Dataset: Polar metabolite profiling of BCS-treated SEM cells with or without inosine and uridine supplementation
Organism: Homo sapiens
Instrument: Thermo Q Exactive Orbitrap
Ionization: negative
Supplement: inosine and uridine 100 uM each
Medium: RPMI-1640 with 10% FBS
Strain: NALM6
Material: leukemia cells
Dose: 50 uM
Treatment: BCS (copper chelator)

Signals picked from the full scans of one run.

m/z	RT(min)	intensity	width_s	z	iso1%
423.233	2.42	2.5e5	14	-	-
94.226	2.42	2.5e5	6	-	-
166.016	2.42	2.3e5	35	-	-
379.209	2.42	2.3e5	14	-	-
153.994	2.42	1.7e5	8	-	-
125.062	2.42	1.4e5	18	-	-
155.073	2.42	1.3e5	23	-	-
260.028	2.44	8.8e5	24	-	-
237.006	2.44	4.1e5	13	-	-
197.083	2.44	2.1e5	22	-	-
140.037	2.44	2.0e5	13	-	-
133.013	2.44	2.0e5	13	-	-
673.484	2.44	1.7e5	16	-	-
133.042	2.44	1.5e5	9	-	-
71.889	2.44	1.4e5	23	-	-
519.069	2.46	7.4e5	26	-	-
241.120	2.46	3.6e5	17	-	-
536.095	2.46	2.5e5	18	-	-
378.959	2.46	2.1e5	8	-	-
854.596	2.46	1.8e5	29	-	-
209.991	2.46	1.8e5	7	-	-
832.574	2.46	1.5e5	14	-	-
220.065	2.46	1.4e5	15	-	-
192.068	2.48	7.4e5	17	-	-
379.026	2.48	7.0e5	22	-	-
364.061	2.48	3.9e5	15	-	-
746.515	2.48	3.1e5	24	-	-
199.008	2.48	2.1e5	17	-	-
277.990	2.48	1.4e5	12	-	-
394.006	2.48	1.1e5	10	-	-
137.026	2.50	3.5e5	15	-	-
131.073	2.50	2.5e5	23	-	-
94.226	2.50	2.5e5	9	-	-
213.965	2.50	2.3e5	10	-	-
112.989	2.50	1.7e5	8	-	-
422.949	2.50	1.5e5	13	-	-
215.093	2.50	1.4e5	24	-	-
241.036	2.50	1.3e5	13	-	-
892.574	2.50	1.1e5	10	-	-
149.999	2.52	4.0e5	13	-	-
227.129	2.52	2.6e5	26	-	-
158.083	2.52	1.8e5	26	-	-
269.139	2.52	1.7e5	14	-	-
242.020	2.52	1.5e5	5	-	-
482.756	2.52	1.3e5	13	-	-
201.982	2.52	1.1e5	13	-	-
171.067	2.54	2.9e5	20	-	-
749.536	2.54	2.9e5	36	-	-
520.072	2.54	2.8e5	22	-	-
108.004	2.54	2.6e5	18	-	-
866.560	2.54	1.9e5	30	-	-
778.565	2.54	1.5e5	17	-	-
96.960	2.54	1.3e5	12	-	-
176.029	2.54	1.1e5	9	-	-
837.554	2.54	9.4e4	5	-	-
381.981	2.56	1.7e6	15	1	16
647.990	2.56	1.6e6	35	-	-
182.988	2.56	6.5e5	14	-	-
187.062	2.56	3.8e5	15	-	-
490.880	2.56	2.8e5	33	-	-
805.989	2.56	2.3e5	12	-	-
180.035	2.56	1.5e5	6	-	-
819.524	2.56	1.3e5	15	-	-
126.987	2.56	1.2e5	12	-	-
213.150	2.56	1.2e5	20	-	-
135.031	2.58	1.3e6	18	1	9
186.114	2.58	1.1e6	18	-	-
100.986	2.58	2.3e5	37	-	-
139.024	2.58	1.0e5	9	-	-
769.558	2.58	9.8e4	7	-	-
178.052	2.60	3.9e5	18	-	-
229.145	2.60	2.7e5	28	-	-
151.041	2.60	1.9e5	12	-	-
834.589	2.60	1.6e5	14	-	-
154.997	2.60	1.5e5	7	-	-
827.567	2.60	1.5e5	13	-	-
197.983	2.60	1.2e5	8	-	-
101.061	2.62	3.5e5	24	-	-
177.032	2.62	2.9e5	32	-	-
223.986	2.62	2.0e5	26	-	-
383.976	2.62	1.8e5	13	-	-
71.890	2.62	1.8e5	24	-	-
114.057	2.62	1.2e5	17	-	-
648.983	2.63	6.6e5	35	1	36
170.003	2.63	5.7e5	17	-	-
188.094	2.63	1.8e5	18	-	-
94.226	2.63	1.3e5	7	-	-
123.058	2.63	1.2e5	7	-	-
214.986	2.63	1.0e5	14	-	-
310.002	2.65	4.6e5	13	-	-
88.988	2.65	2.3e5	37	-	-
714.511	2.65	1.8e5	29	-	-
173.046	2.65	1.7e5	15	-	-
426.952	2.65	1.6e5	12	-	-
473.282	2.65	1.4e5	13	-	-
158.128	2.65	1.3e5	16	-	-
734.008	2.67	5.2e5	14	1	41
127.005	2.67	2.5e5	41	-	-
147.058	2.67	2.3e5	13	-	-
93.035	2.67	1.7e5	21	-	-
187.118	2.67	1.6e5	16	-	-
145.015	2.69	2.0e5	31	-	-
172.000	2.69	1.6e5	17	-	-
422.760	2.69	1.4e5	10	-	-
184.992	2.69	1.3e5	7	-	-
776.563	2.69	1.1e5	9	-	-
840.544	2.69	1.1e5	9	-	-
91.022	2.71	8.0e5	10	-	-
115.041	2.71	5.2e5	20	-	-
181.992	2.71	3.8e5	22	-	-
168.014	2.71	1.1e5	7	-	-
138.987	2.73	1.7e6	8	-	-
244.046	2.73	2.5e5	9	-	-
339.029	2.73	2.1e5	16	-	-
157.052	2.73	1.8e5	18	-	-
368.966	2.73	1.8e5	15	-	-
149.002	2.73	1.6e5	12	-	-
156.003	2.73	1.4e5	14	-	-
127.078	2.73	1.3e5	22	-	-
233.155	2.73	1.0e5	12	-	-
285.207	2.73	9.9e4	7	-	-
150.991	2.75	4.6e5	29	-	-
161.990	2.75	4.4e5	25	-	-
413.942	2.75	3.1e5	18	-	-
322.980	2.75	2.8e5	20	-	-
113.026	2.75	2.0e5	14	-	-
71.014	2.75	1.8e5	30	-	-
366.970	2.77	1.9e6	17	-	-
397.947	2.77	1.0e6	22	-	-
147.021	2.77	6.9e5	24	-	-
446.971	2.77	6.2e5	21	-	-
176.040	2.77	5.3e5	14	-	-
122.008	2.77	3.2e5	24	-	-
229.036	2.77	1.7e5	13	-	-
765.571	2.77	1.7e5	28	-	-
85.029	2.77	1.6e5	15	-	-
135.972	2.77	1.4e5	20	-	-
165.998	2.77	1.4e5	17	-	-
121.031	2.79	1.8e6	17	-	-
353.049	2.79	1.2e6	12	1	21
150.003	2.79	5.0e5	44	-	-
134.049	2.79	4.6e5	24	-	-
399.943	2.79	1.6e5	14	-	-
327.180	2.79	1.5e5	18	-	-
832.573	2.79	1.5e5	9	-	-
212.998	2.79	9.6e4	12	-	-
136.042	2.81	2.8e5	30	-	-
88.004	2.81	2.6e5	41	-	-
98.025	2.81	2.1e5	33	-	-
227.104	2.81	2.1e5	13	-	-
151.995	2.81	1.5e5	14	-	-
198.986	2.81	1.2e5	14	-	-
140.037	2.81	1.2e5	12	-	-
149.999	2.83	6.0e5	21	-	-
94.995	2.83	2.2e5	14	-	-
448.919	2.83	1.7e5	6	-	-
237.125	2.83	1.4e5	20	-	-
83.014	2.85	1.2e6	10	-	-
144.031	2.85	5.5e5	17	-	-
183.013	2.85	2.2e5	35	-	-
142.052	2.85	1.8e5	17	-	-
96.009	2.86	1.5e5	8	-	-
367.971	2.88	8.6e5	20	-	-
161.010	2.88	2.3e5	38	-	-
74.025	2.88	2.1e5	36	-	-
722.162	2.88	1.5e5	7	-	-
99.020	2.88	1.5e5	9	-	-
108.996	2.88	1.4e5	9	-	-
426.907	2.90	1.5e6	16	-	-
426.913	2.90	1.2e6	6	-	-
151.965	2.90	6.9e5	22	-	-
136.995	2.90	4.2e5	28	-	-
108.977	2.90	2.9e5	8	-	-
184.980	2.90	2.6e5	12	-	-
137.037	2.90	2.2e5	32	-	-
199.961	2.90	2.0e5	9	-	-
854.886	2.92	1.4e6	11	1	46
274.984	2.92	9.0e5	15	-	-
170.011	2.92	7.2e5	11	-	-
75.009	2.92	2.3e5	45	-	-
105.020	2.92	2.3e5	40	-	-
172.955	2.92	1.8e5	7	-	-
152.972	2.96	9.7e5	20	-	-
106.737	2.96	4.9e5	15	-	-
427.171	2.96	4.3e5	14	-	-
127.969	2.96	2.5e5	8	-	-
430.927	2.98	1.3e6	24	-	-
141.956	2.98	6.6e5	9	-	-
111.988	2.98	3.6e5	9	-	-
114.969	3.00	1.6e6	31	-	-
187.961	3.00	5.6e5	8	-	-
108.004	3.00	3.4e5	11	-	-
76.970	3.02	4.9e5	54	-	-
707.143	3.04	1.2e6	7	-	-
394.912	3.04	6.6e5	7	-	-
230.947	3.06	1.8e6	24	-	-
155.964	3.06	5.9e5	14	-	-
394.749	3.08	1.8e6	9	-	-
258.096	3.09	1.5e6	7	-	-
200.957	3.09	9.0e5	15	-	-
